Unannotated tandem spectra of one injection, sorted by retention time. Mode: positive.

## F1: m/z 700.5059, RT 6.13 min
>70%	682.5630
30-70%	520.5091, 264.2683
10-30%	502.4975
<10%	538.5239, 683.4760, 282.2793, 252.2687, 504.5180, 490.4964

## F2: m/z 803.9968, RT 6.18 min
>70%	783.5762, 782.5703
30-70%	184.0729, 784.5836
10-30%	185.0777
<10%	621.4806, 745.4838, 758.5764, 621.5068, 801.0297

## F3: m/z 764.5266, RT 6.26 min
>70%	623.5049, 764.5296
10-30%	579.5350

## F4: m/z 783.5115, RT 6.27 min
>70%	184.0730
30-70%	185.0756
10-30%	781.0781
<10%	124.9998, 86.0972, 497.3454, 496.3406

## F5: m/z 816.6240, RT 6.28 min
>70%	758.5718
10-30%	816.6185, 184.0724

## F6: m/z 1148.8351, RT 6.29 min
>70%	780.5536, 758.5735
30-70%	1148.8441, 781.5584, 759.5745
<10%	184.0720, 721.4938, 722.4925, 760.5467, 597.5072, 597.4772, 721.4691, 502.3306

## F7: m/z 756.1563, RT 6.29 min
>70%	184.0728
<10%	125.0002, 86.0945

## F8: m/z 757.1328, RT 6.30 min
>70%	184.0724
<10%	185.0720, 754.1701, 575.5054

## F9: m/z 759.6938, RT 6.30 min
>70%	184.0721
30-70%	185.0745
10-30%	757.1516, 124.9996
<10%	184.8567, 497.3444, 184.9618, 86.0970, 496.3409, 576.5064, 503.3304, 166.0626

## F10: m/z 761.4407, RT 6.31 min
>70%	184.0729
30-70%	185.0759, 186.0775
<10%	759.1497, 187.0796, 124.9991

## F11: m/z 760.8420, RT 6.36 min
>70%	184.0732
30-70%	185.0760, 186.0778
10-30%	758.1520
<10%	124.9999, 86.0976, 497.3455, 498.3479

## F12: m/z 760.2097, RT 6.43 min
>70%	184.0735
10-30%	185.0768
<10%	186.0782, 760.2013, 124.9994, 371.1042, 355.0695

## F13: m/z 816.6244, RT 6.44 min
>70%	758.5718
10-30%	184.0723

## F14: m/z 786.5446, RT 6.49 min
>70%	184.0730
30-70%	185.0760
10-30%	186.0775, 784.0870
<10%	124.9997

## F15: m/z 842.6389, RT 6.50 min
>70%	784.5880
10-30%	842.6408, 184.0733

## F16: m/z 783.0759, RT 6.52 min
>70%	184.0730
<10%	758.5711, 780.5543, 781.5574, 759.5764, 125.0006, 185.0766

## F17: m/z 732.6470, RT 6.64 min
>70%	184.0733
10-30%	185.0767
<10%	714.6011, 730.2734, 124.9999

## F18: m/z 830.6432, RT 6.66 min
>70%	772.5873
10-30%	184.0727
<10%	771.4919, 647.4997, 743.5833

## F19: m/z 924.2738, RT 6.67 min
>70%	924.2713
30-70%	371.1024, 355.0711, 429.0902, 445.1213, 889.2357
10-30%	341.0194, 281.0521
<10%	503.1089, 519.1397, 266.9996, 297.0835, 223.0636, 651.1406

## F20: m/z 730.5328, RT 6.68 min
>70%	589.5189
10-30%	184.0734

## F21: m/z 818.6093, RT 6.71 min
>70%	818.6098
30-70%	760.5870
10-30%	184.0733

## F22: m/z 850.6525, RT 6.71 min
>70%	792.5919
10-30%	184.0723
<10%	763.6017, 763.5836, 761.5806

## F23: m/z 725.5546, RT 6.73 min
>70%	362.2788, 361.2747
30-70%	584.5127, 364.2618, 365.2641
10-30%	485.2885
<10%	707.5257, 484.2832, 583.5162, 203.1791, 266.2853, 279.2674, 280.2724, 267.2871

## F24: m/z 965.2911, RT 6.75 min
>70%	965.3052
10-30%	761.5998
<10%	59.0611, 834.6253, 59.0690

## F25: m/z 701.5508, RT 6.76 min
>70%	338.2772, 337.2736
30-70%	364.2614, 560.5118, 365.2649
<10%	461.2843, 683.5193, 460.2883, 184.0741, 267.2902, 559.5203, 266.2840, 355.0701, 280.2689

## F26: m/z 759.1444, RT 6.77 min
>70%	184.0734
<10%	185.0775, 125.0018

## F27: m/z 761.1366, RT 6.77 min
>70%	184.0733
<10%	125.0000, 185.0761, 758.1628, 86.0976

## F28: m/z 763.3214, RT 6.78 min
>70%	184.0738
30-70%	185.0767
10-30%	186.0781
<10%	761.1602, 187.0800, 124.9999

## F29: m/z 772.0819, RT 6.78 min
>70%	760.5865, 761.5870, 184.0727
30-70%	772.0814
10-30%	723.4910, 724.5062, 599.4987
<10%	185.0741, 577.5305, 600.5023, 504.3551, 478.3305, 125.0006, 600.5332

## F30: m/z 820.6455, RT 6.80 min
>70%	184.0728, 762.5933
10-30%	761.5872
<10%	185.0764

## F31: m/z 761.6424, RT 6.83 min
>70%	184.0730
30-70%	185.0755
10-30%	759.1636
<10%	124.9999, 497.3459, 86.0972, 496.3408, 578.5203

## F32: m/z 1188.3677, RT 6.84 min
>70%	1188.3729
30-70%	782.5676
10-30%	760.5829, 856.5723, 808.5912, 834.5986
<10%	783.5692, 856.6125, 761.5930, 784.6017, 673.5191, 184.0740, 786.5947, 783.5949

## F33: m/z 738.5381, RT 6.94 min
>70%	738.5443
30-70%	361.2737
10-30%	378.2759, 597.5254
<10%	484.2805, 293.2845, 280.3012, 736.1752, 720.5368, 203.1813, 580.5269, 720.5081, 452.3123

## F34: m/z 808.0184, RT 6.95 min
>70%	787.6092
30-70%	184.0732, 749.5103, 786.6031, 625.5207, 788.6110
10-30%	603.5383
<10%	185.0784, 786.5568, 749.5803, 146.9829, 786.6673

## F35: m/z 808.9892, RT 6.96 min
>70%	749.5093, 625.5186
30-70%	184.0726
10-30%	603.5330
<10%	146.9816, 750.5165, 626.5279, 787.5975, 786.6024, 789.5973

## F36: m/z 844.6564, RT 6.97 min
>70%	786.6042
10-30%	844.6550, 184.0735

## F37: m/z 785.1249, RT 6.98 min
>70%	184.0730
10-30%	782.5653
<10%	185.0758, 760.5825, 783.5497, 761.5867, 783.5767, 124.9988, 783.6057

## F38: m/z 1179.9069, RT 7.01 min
>70%	786.6043
30-70%	787.6016
10-30%	1179.9042
<10%	808.5604, 184.0729, 786.6572, 788.6367, 809.5599, 811.6155, 810.5684, 760.5834

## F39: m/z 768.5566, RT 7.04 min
>70%	627.5369, 768.5635
10-30%	341.3065
<10%	184.0732

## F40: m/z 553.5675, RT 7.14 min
>70%	535.5288
30-70%	265.2726, 264.2692
10-30%	517.5190
<10%	283.2837, 282.2801, 505.5191, 252.2687, 253.2720

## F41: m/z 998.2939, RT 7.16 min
>70%	998.2898
30-70%	371.1018, 355.0704, 429.0892, 445.1208
10-30%	963.2533, 503.1076, 281.0512, 341.0190
<10%	519.1384, 266.9986, 297.0820, 223.0632, 415.0368

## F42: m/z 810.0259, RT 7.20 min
>70%	184.0729
<10%	807.6252, 785.6519, 807.6608, 791.6326, 604.5385, 750.5829, 185.0765, 787.6046, 784.5939, 124.9998, 750.5310, 775.5198, 784.6212

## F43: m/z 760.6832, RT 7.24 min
>70%	184.0730
30-70%	185.0757
10-30%	742.6310
<10%	758.2147, 124.9994, 86.0971

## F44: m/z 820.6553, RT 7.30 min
>70%	762.6063
30-70%	184.0734

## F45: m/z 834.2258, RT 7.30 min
>70%	834.2244
30-70%	371.1030
10-30%	355.0704, 445.1211, 429.0871
<10%	281.0505, 341.0210, 184.0719, 223.0641, 266.9993, 775.5747, 297.0837, 651.5883, 650.5838

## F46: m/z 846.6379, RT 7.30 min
>70%	846.6458
30-70%	788.6205
10-30%	184.0736

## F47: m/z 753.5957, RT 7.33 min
>70%	362.2794, 612.5439, 361.2744, 392.2921
30-70%	393.2972
10-30%	735.5523, 485.2890
<10%	484.2852, 611.5412, 203.1802, 295.3180, 307.3009, 294.3163, 466.3288

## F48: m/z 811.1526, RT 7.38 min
>70%	184.0731
<10%	793.6613, 752.5312, 751.5230, 788.6208, 627.5353, 628.5368, 809.0741

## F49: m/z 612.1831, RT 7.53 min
>70%	612.1840
10-30%	357.0699, 355.0690
<10%	577.5110, 356.0721, 576.5085, 281.0509, 221.0830, 339.2827, 283.0515, 268.9979, 314.2757, 266.9996, 337.2710

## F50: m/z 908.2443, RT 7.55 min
>70%	908.2404
10-30%	371.1024, 355.0737
<10%	445.1276, 429.0895, 341.0189, 281.0517, 445.1081, 266.9973, 503.1207, 813.3694, 810.6017, 297.0895, 519.1475

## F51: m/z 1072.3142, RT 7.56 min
>70%	1072.3093
30-70%	371.1024
10-30%	355.0710, 1037.2749, 445.1216, 429.0900, 503.1092
<10%	281.0517, 341.0190, 519.1399, 577.1270, 266.9992, 1021.2372, 297.0826

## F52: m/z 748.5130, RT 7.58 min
>70%	748.5234
10-30%	184.0734
<10%	86.0711, 607.5678, 666.5230, 185.0764, 606.5554, 385.2871, 186.0751, 551.3326, 607.5302, 663.4435, 663.4733

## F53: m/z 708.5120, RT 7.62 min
>70%	708.5124
30-70%	663.4526
10-30%	607.3918, 551.3253
<10%	495.2672, 439.2079, 706.2567

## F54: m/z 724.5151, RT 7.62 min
>70%	664.4589
30-70%	724.5188
10-30%	608.3926, 552.3332
<10%	663.4552, 496.2692, 607.3914, 495.2653, 551.3287

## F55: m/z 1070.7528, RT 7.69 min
>70%	663.4550
30-70%	680.4823
10-30%	1070.7501
<10%	607.3895, 551.3302

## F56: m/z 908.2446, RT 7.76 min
>70%	908.2421
10-30%	371.1027, 355.0713, 445.1208, 429.0898
<10%	281.0520, 341.0195, 519.1408, 503.1123, 223.0627, 297.0850, 266.9987, 521.1195, 415.0377

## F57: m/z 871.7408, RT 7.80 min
>70%	813.6888
10-30%	871.7396, 184.0734

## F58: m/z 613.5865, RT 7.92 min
>70%	578.5237
10-30%	340.2935, 314.2770, 313.2740, 339.2901
<10%	596.5325, 577.5192

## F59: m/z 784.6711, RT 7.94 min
>70%	766.6558
30-70%	184.0722, 604.6028
10-30%	264.2668, 586.5942
<10%	236.2362, 725.5061, 643.6113, 601.5223, 622.6157, 219.1733, 252.2706

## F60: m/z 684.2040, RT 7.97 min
>70%	684.2054
30-70%	429.0909
10-30%	341.0190, 355.0721
<10%	221.0845, 281.0526, 207.0318, 400.9868, 266.9997, 147.0646, 295.1051, 489.0573, 475.0057, 445.1215

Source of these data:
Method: positive mode
Run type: pooled QC
Dataset: Metabolomics Workbench ST000753 - GNPS - Comparison of the metabolome and lipidome of wild type and mdx/mTR mice
Tags: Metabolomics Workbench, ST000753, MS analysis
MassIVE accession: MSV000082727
